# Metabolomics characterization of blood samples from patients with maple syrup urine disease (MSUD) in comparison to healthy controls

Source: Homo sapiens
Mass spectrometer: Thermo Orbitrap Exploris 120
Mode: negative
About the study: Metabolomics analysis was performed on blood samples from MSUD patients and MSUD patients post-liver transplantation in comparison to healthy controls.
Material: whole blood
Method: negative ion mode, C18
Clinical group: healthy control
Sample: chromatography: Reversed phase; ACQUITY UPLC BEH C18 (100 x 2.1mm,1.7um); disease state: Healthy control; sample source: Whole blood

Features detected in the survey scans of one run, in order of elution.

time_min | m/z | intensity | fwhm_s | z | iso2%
2.84 | 745.4857 | 1.3e5 | 6 | - | -
2.84 | 803.4908 | 1.3e5 | 5 | - | -
2.84 | 93.9573 | 7.3e4 | 13 | - | -
2.84 | 311.9817 | 6.5e4 | 7 | - | -
2.84 | 116.9209 | 5.5e4 | 2 | - | -
2.84 | 912.5071 | 5.2e4 | 3 | - | -
2.85 | 283.2560 | 7.5e5 | 2 | - | -
2.85 | 847.5535 | 2.5e5 | 5 | - | -
2.85 | 866.5192 | 1.6e5 | 8 | 1 | -
2.85 | 740.4876 | 7.6e4 | 13 | - | -
2.85 | 909.5673 | 5.5e4 | 8 | - | -
2.85 | 397.3325 | 5.4e4 | 3 | - | -
2.85 | 91.8406 | 8.3e4 | 8 | - | -
2.85 | 898.5805 | 6.7e4 | 8 | - | -
2.85 | 779.5064 | 5.9e4 | 2 | - | -
2.86 | 819.5227 | 2.0e5 | 9 | - | -
2.86 | 226.1279 | 6.2e4 | 10 | - | -
2.86 | 616.3984 | 6.0e4 | 4 | - | -
2.86 | 411.3844 | 3.0e5 | 4 | - | -
2.86 | 93.5094 | 2.3e5 | 7 | - | -
2.86 | 769.4855 | 7.5e4 | 4 | - | -
2.86 | 85.0295 | 7.3e4 | 14 | - | -
2.86 | 792.5531 | 7.0e4 | 11 | - | -
2.86 | 280.2363 | 6.3e4 | 8 | - | -
2.86 | 325.3112 | 1.9e5 | 9 | - | -
2.86 | 829.5698 | 1.1e5 | 8 | - | -
2.86 | 844.5549 | 1.1e5 | 6 | - | -
2.86 | 908.5637 | 8.7e4 | 11 | - | -
2.86 | 90.5032 | 6.5e4 | 6 | - | -
2.87 | 93.3979 | 5.9e5 | 3 | - | -
2.87 | 714.4719 | 8.1e4 | 10 | - | -
2.87 | 299.2594 | 5.8e4 | 8 | - | -
2.87 | 788.5255 | 5.5e4 | 2 | - | -
2.87 | 519.3481 | 6.6e5 | 6 | 1 | -
2.87 | 415.3219 | 4.1e5 | 3 | 1 | -
2.87 | 922.5792 | 2.2e5 | 8 | - | -
2.87 | 561.3797 | 8.8e4 | 4 | - | -
2.87 | 509.3306 | 8.6e4 | 2 | - | -
2.87 | 619.4617 | 8.4e4 | 6 | - | -
2.87 | 636.3886 | 7.4e4 | 2 | - | -
2.87 | 93.6208 | 5.5e4 | 7 | - | -
2.87 | 310.2754 | 5.3e4 | 2 | - | -
2.88 | 98.3951 | 1.5e5 | 7 | - | -
2.88 | 752.4871 | 9.1e4 | 14 | - | -
2.88 | 98.5065 | 7.3e4 | 6 | - | -
2.88 | 773.5815 | 6.0e4 | 8 | - | -
2.88 | 675.1865 | 5.8e4 | 8 | - | -
2.88 | 759.5006 | 5.7e4 | 3 | - | -
2.88 | 869.5673 | 5.3e4 | 4 | - | -
2.88 | 842.5548 | 5.3e5 | 9 | 1 | -
2.88 | 822.5295 | 1.5e5 | 19 | - | -
2.88 | 412.3879 | 7.8e4 | 4 | - | -
2.88 | 157.0871 | 6.4e4 | 10 | - | -
2.88 | 934.7280 | 5.6e4 | 3 | - | -
2.89 | 923.5823 | 1.1e5 | 8 | - | -
2.89 | 775.5489 | 9.1e4 | 10 | - | -
2.89 | 845.6750 | 8.3e4 | 10 | - | -
2.89 | 918.6065 | 7.3e4 | 7 | - | -
2.89 | 557.4577 | 3.9e5 | 13 | 1 | -
2.89 | 423.3845 | 7.0e4 | 5 | - | -
2.89 | 87.6166 | 5.9e4 | 10 | - | -
2.89 | 238.9689 | 5.3e4 | 4 | - | -
2.90 | 687.4610 | 2.2e5 | 4 | 1 | -
2.90 | 823.5324 | 1.0e5 | 10 | - | -
2.90 | 734.5530 | 6.9e4 | 3 | - | -
2.90 | 173.0819 | 6.7e4 | 57 | - | -
2.90 | 790.5377 | 2.0e5 | 11 | - | -
2.90 | 387.3270 | 9.1e4 | 5 | - | -
2.90 | 742.5036 | 6.6e4 | 6 | 1 | -
2.90 | 582.5301 | 5.6e4 | 5 | - | -
2.91 | 595.5421 | 3.7e5 | 10 | 1 | -
2.91 | 690.5074 | 5.6e4 | 2 | - | -
2.91 | 171.0297 | 5.3e4 | 5 | - | -
2.91 | 772.5297 | 7.1e5 | 8 | 1 | -
2.91 | 766.5295 | 6.9e5 | 8 | - | -
2.91 | 747.5659 | 5.4e5 | 8 | 1 | 12
2.91 | 381.3738 | 3.5e5 | 8 | 1 | -
2.91 | 283.2561 | 2.6e5 | 1 | - | -
2.91 | 816.5034 | 1.5e5 | 5 | 1 | -
2.91 | 733.5499 | 1.2e5 | 8 | - | -
2.91 | 869.5373 | 1.1e5 | 6 | - | -
2.91 | 236.9770 | 5.3e4 | 2 | - | -
2.91 | 156.9446 | 5.1e4 | 2 | - | -
2.91 | 534.3566 | 1.5e5 | 4 | - | -
2.92 | 407.3010 | 9.0e4 | 11 | - | -
2.92 | 204.0855 | 5.3e4 | 4 | - | -
2.92 | 123.0186 | 5.0e4 | 4 | - | -
2.92 | 868.5350 | 1.8e5 | 12 | - | -
2.93 | 239.0597 | 2.6e5 | 4 | - | -
2.93 | 680.4508 | 1.7e5 | 4 | 1 | -
2.93 | 165.0408 | 1.4e5 | 4 | - | -
2.93 | 598.5169 | 1.3e5 | 12 | 1 | -
2.93 | 223.0283 | 1.3e5 | 5 | - | -
2.93 | 791.5425 | 1.3e5 | 9 | - | -
2.93 | 85.0590 | 1.0e5 | 8 | - | -
2.93 | 495.3692 | 5.2e4 | 2 | - | -
2.93 | 777.5635 | 5.0e5 | 14 | - | -
2.93 | 731.4871 | 1.9e5 | 9 | - | -
2.93 | 467.3109 | 1.1e5 | 4 | - | -
2.93 | 581.5266 | 1.1e5 | 8 | - | -
2.93 | 90.0277 | 5.3e4 | 8 | - | -
2.94 | 475.3430 | 3.0e5 | 8 | 1 | -
2.94 | 84.9475 | 2.5e5 | 8 | - | -
2.94 | 846.5265 | 8.2e4 | 7 | - | -
2.94 | 433.3688 | 6.1e4 | 4 | - | -
2.94 | 827.5237 | 5.8e4 | 12 | - | -
2.94 | 467.3004 | 1.1e5 | 4 | - | -
2.94 | 461.3269 | 7.8e4 | 5 | - | -
2.94 | 185.1183 | 6.1e4 | 12 | - | -
2.95 | 555.4420 | 5.9e4 | 3 | - | -
2.95 | 105.0172 | 4.2e5 | 11 | - | -
2.95 | 82.1684 | 1.4e5 | 6 | - | -
2.95 | 732.4902 | 9.2e4 | 9 | - | -
2.95 | 437.3638 | 8.5e4 | 4 | - | -
2.95 | 821.5147 | 8.3e4 | 7 | - | -
2.95 | 801.5043 | 8.0e4 | 7 | - | -
2.95 | 508.3493 | 7.2e4 | 11 | - | -
2.95 | 707.5026 | 6.7e4 | 7 | - | -
2.95 | 68.0016 | 5.6e4 | 4 | - | -
2.96 | 82.0569 | 3.5e5 | 7 | - | -
2.96 | 840.5063 | 1.9e5 | 10 | 1 | -
2.96 | 917.5398 | 9.7e4 | 9 | 1 | -
2.96 | 667.4723 | 5.9e4 | 7 | - | -
2.96 | 744.5559 | 5.0e5 | 15 | 1 | -
2.96 | 90.0593 | 4.0e5 | 1 | - | -
2.96 | 248.0800 | 7.9e4 | 18 | - | -
2.96 | 204.9424 | 7.5e4 | 11 | - | -
2.96 | 92.9500 | 1.3e5 | 7 | - | -
2.96 | 461.3639 | 8.0e4 | 6 | - | -
2.96 | 492.3462 | 7.4e4 | 4 | - | -
2.96 | 283.2744 | 6.4e4 | 2 | - | -
2.96 | 93.0615 | 5.9e4 | 6 | - | -
2.96 | 917.5954 | 5.8e4 | 6 | - | -
2.96 | 173.9548 | 5.5e4 | 8 | - | -
2.97 | 146.9660 | 1.4e5 | 11 | - | -
2.97 | 762.5288 | 1.1e5 | 10 | - | -
2.97 | 551.4683 | 8.2e4 | 11 | - | -
2.97 | 784.4769 | 7.7e4 | 4 | - | -
2.97 | 283.2605 | 1.7e5 | 5 | - | -
2.97 | 820.5110 | 1.4e5 | 8 | - | -
2.97 | 821.6055 | 6.9e4 | 2 | - | -
2.98 | 841.6446 | 6.9e4 | 14 | - | -
2.98 | 173.1183 | 6.1e4 | 3 | - | -
2.98 | 221.9580 | 5.6e4 | 3 | - | -
2.98 | 406.3080 | 4.7e5 | 76 | - | -
2.98 | 839.5538 | 1.5e5 | 7 | - | -
2.98 | 255.2243 | 7.4e4 | 17 | - | -
2.98 | 578.3832 | 6.8e4 | 7 | - | -
2.98 | 323.2956 | 5.4e4 | 5 | - | -
2.99 | 90.1708 | 4.5e5 | 2 | - | -
2.99 | 506.3783 | 3.9e5 | 56 | - | -
2.99 | 690.6042 | 7.4e4 | 6 | - | -
2.99 | 299.2593 | 5.6e4 | 2 | - | -
2.99 | 620.4526 | 1.1e5 | 4 | - | -
2.99 | 872.6285 | 9.5e4 | 12 | - | -
2.99 | 867.6595 | 7.3e4 | 18 | - | -
2.99 | 681.4865 | 5.3e4 | 6 | - | -
2.99 | 171.1390 | 5.2e4 | 3 | - | -
3.00 | 910.4539 | 9.5e4 | 6 | - | -
3.00 | 795.5016 | 5.5e4 | 9 | - | -
3.00 | 870.6230 | 5.8e5 | 10 | - | -
3.00 | 856.6066 | 1.5e5 | 8 | - | -
3.00 | 848.5647 | 8.4e4 | 4 | - | -
3.00 | 552.3520 | 8.9e4 | 4 | - | -
3.00 | 579.4997 | 7.3e4 | 14 | - | -
3.00 | 116.9209 | 6.3e4 | 9 | - | -
3.00 | 522.3227 | 6.2e4 | 8 | - | -
3.00 | 551.3560 | 5.9e4 | 2 | - | -
3.01 | 685.4448 | 1.3e5 | 8 | - | -
3.01 | 928.4685 | 7.2e4 | 6 | 1 | -
3.01 | 675.1867 | 6.2e4 | 2 | - | -
3.01 | 425.4003 | 5.5e4 | 2 | - | -
3.01 | 849.4879 | 5.4e4 | 5 | - | -
3.01 | 309.2799 | 5.2e4 | 1 | - | -
3.01 | 871.6265 | 2.9e5 | 9 | - | -
3.01 | 577.4842 | 1.8e5 | 11 | - | -
3.01 | 815.6284 | 1.7e5 | 8 | - | -
3.01 | 161.9136 | 1.4e5 | 6 | - | -
3.01 | 844.5693 | 7.3e4 | 7 | - | -
3.01 | 515.3895 | 7.1e4 | 6 | - | -
3.01 | 755.4864 | 6.7e4 | 12 | - | -
3.01 | 255.2416 | 5.5e4 | 2 | - | -
3.02 | 90.1708 | 5.9e5 | 5 | - | -
3.02 | 479.3744 | 1.4e5 | 5 | 1 | -
3.02 | 871.5537 | 1.2e5 | 10 | - | -
3.02 | 90.2823 | 1.0e5 | 6 | - | -
3.02 | 911.4566 | 7.9e4 | 4 | - | -
3.02 | 857.6104 | 7.5e4 | 12 | - | -
3.02 | 202.6342 | 7.4e4 | 7 | - | -
3.02 | 926.4697 | 1.1e5 | 7 | 1 | -
3.02 | 746.5610 | 7.7e4 | 15 | - | -
3.03 | 832.5113 | 4.8e5 | 7 | 1 | -
3.03 | 160.9355 | 3.8e5 | 9 | - | -
3.03 | 136.8917 | 2.9e5 | 9 | - | -
3.03 | 479.3203 | 1.5e5 | 4 | - | -
3.03 | 850.5236 | 1.1e5 | 4 | 1 | -
3.03 | 848.4851 | 1.0e5 | 6 | - | -
3.03 | 152.9863 | 8.3e4 | 12 | - | -
3.03 | 549.3401 | 7.4e4 | 3 | - | -
3.03 | 161.9357 | 5.5e4 | 2 | - | -
